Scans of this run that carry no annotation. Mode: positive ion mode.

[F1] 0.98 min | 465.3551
59.0630|28.74
195.0342|31.84
293.0384|27.15
331.2677|14.43
349.0986|100.00
401.3384|27.81
405.1604|98.05
429.3335|32.86
447.3440|36.84
465.3495|51.32

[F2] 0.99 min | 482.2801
116.9679|26.11
181.0307|12.70
184.0746|14.82
195.0357|100.00
425.1176|31.14
426.1008|11.69
426.1221|11.42
426.1357|11.69
465.3730|12.22
482.2788|24.88

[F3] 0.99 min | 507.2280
195.0345|49.24
195.0572|3.56
331.1347|55.57
377.0907|9.88
395.1066|30.35
405.9533|41.02
433.1583|7.95
451.1689|100.00

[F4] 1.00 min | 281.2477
69.0711|47.75
81.0731|72.44
84.0831|54.70
138.0377|72.00
197.1034|86.05
221.1470|45.57
239.1494|47.39
262.9870|49.71
263.2387|62.13
281.2434|100.00

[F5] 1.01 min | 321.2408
116.9699|1.03
133.0633|6.61
179.1413|5.11
195.0418|4.00
215.0889|2.80
239.1330|23.63
321.2402|100.00

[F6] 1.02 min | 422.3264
85.0291|2.26
119.0250|1.85
175.0148|6.36
293.0334|9.42
307.2010|2.23
349.0960|33.01
349.1173|5.48
387.2826|3.33
405.1605|33.67
422.3271|100.00

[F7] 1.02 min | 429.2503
59.0629|29.88
59.0711|8.26
134.9747|16.64
195.0386|56.45
195.0468|30.00
235.0704|42.33
274.0527|17.79
369.0164|20.63
371.0550|100.00
429.2567|33.37

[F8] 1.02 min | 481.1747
83.0518|4.20
113.0002|1.18
181.0273|3.00
195.0403|16.26
313.1182|4.43
369.0533|7.48
369.1830|3.21
425.1118|56.64
425.1416|2.29
481.1723|100.00

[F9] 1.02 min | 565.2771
116.9686|5.00
195.0361|32.54
268.9511|3.37
310.9973|4.90
329.0065|14.77
353.0437|2.43
371.0526|100.00
506.2364|7.07

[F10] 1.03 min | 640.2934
104.1103|3.91
162.9427|0.75
195.0355|2.06
294.0630|1.52
341.1799|10.65
477.1710|4.50
477.1950|3.86
524.2451|16.43
580.2663|25.71
640.2900|100.00

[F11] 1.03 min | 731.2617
116.9674|6.96
152.9890|2.45
195.0363|79.10
195.0649|4.15
467.1134|8.56
481.1718|31.49
671.1932|29.93
671.2267|21.39
731.2703|100.00

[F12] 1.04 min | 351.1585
193.0647|62.01
193.0835|11.69
202.0762|11.16
218.0743|6.62
221.0972|17.75
231.0836|9.38
233.0607|17.98
259.0777|25.27
259.0963|7.22
277.0854|100.00

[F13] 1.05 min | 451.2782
165.0341|8.52
175.0155|22.86
331.1286|40.57
377.0879|21.92
377.1049|10.02
387.1926|13.32
390.9699|5.10
393.8537|5.12
395.1004|100.00
433.1512|13.42

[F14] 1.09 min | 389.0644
116.9687|34.30
134.9779|4.85
152.9884|2.48
195.0362|100.00
371.0535|17.50
389.0645|4.50

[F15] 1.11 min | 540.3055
86.1013|1.20
104.1044|6.10
104.1256|3.94
146.9833|4.29
346.0221|4.79
481.2027|1.41
481.2345|53.08
540.3024|100.00

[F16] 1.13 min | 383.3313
81.0676|4.17
95.0874|1.51
137.0930|0.90
145.0981|2.79
257.0062|7.43
301.1412|6.51
301.1833|1.34
365.3104|16.24
383.3317|100.00

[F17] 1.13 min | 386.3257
57.0742|1.99
85.0309|11.22
165.0961|4.23
241.1057|2.04
281.1791|14.81
323.2253|7.60
327.2514|4.76
351.2159|7.40
351.2865|6.16
386.3246|100.00

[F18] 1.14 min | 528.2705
103.0410|14.20
145.1057|14.98
189.1624|4.28
208.0362|13.45
232.9791|9.48
387.2554|97.41
387.2693|33.64
528.2675|100.00

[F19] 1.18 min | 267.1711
98.9856|100.00
155.0481|27.81
211.1100|17.50
267.1733|26.05

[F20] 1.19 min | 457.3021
59.0640|30.79
59.0702|15.98
272.9347|12.65
314.9853|6.79
396.9886|3.81
399.2570|11.47
415.9593|3.90
457.2981|100.00

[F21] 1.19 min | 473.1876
116.9684|10.00
195.0362|100.00
237.0885|2.64
279.0934|12.52
390.9725|6.29
391.0086|2.54
473.1917|11.65

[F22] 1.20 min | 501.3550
104.1127|17.92
190.1438|72.63
360.2602|100.00
442.2667|36.92

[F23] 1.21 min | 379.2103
101.0619|18.40
113.1384|10.82
119.0911|6.66
149.0242|100.00
195.0354|12.78
214.9527|17.88
238.1147|12.55
261.1377|13.15
278.1103|27.12
361.2728|11.60

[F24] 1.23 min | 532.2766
104.1088|13.01
473.2024|34.35
476.2363|2.14
532.2784|100.00

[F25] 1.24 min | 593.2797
104.1065|2.38
116.9710|13.71
134.9778|4.79
195.0360|100.00
399.2486|13.75
430.2064|2.42
531.2571|7.40
533.2610|4.71
576.2377|7.00
593.2852|54.39

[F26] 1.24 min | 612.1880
223.0537|13.68
271.2044|5.56
279.1136|20.95
279.1342|6.35
335.1744|19.31
483.0296|8.34
539.0987|42.97
539.1291|3.92
595.1589|100.00
612.1846|94.09

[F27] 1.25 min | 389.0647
116.9686|36.21
134.9786|4.78
195.0355|100.00
371.0534|17.21
389.0642|4.86

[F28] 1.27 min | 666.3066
104.1061|3.34
282.0438|1.88
367.1946|20.70
503.1947|5.02
547.1994|1.75
550.2615|15.21
550.2829|1.75
606.2408|1.84
606.2811|39.50
666.3080|100.00

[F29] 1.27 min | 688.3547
104.1067|3.32
184.0719|9.28
476.3127|6.64
492.7732|3.34
494.3238|100.00
494.3616|2.28
520.3486|4.81
585.1858|4.08
585.2001|2.19
688.3493|12.96

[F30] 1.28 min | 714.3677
184.0725|15.34
502.3276|5.18
520.3380|100.00
714.3665|16.43

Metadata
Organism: Homo sapiens
Sample: method: QTOF positive mode; material: plasma
Data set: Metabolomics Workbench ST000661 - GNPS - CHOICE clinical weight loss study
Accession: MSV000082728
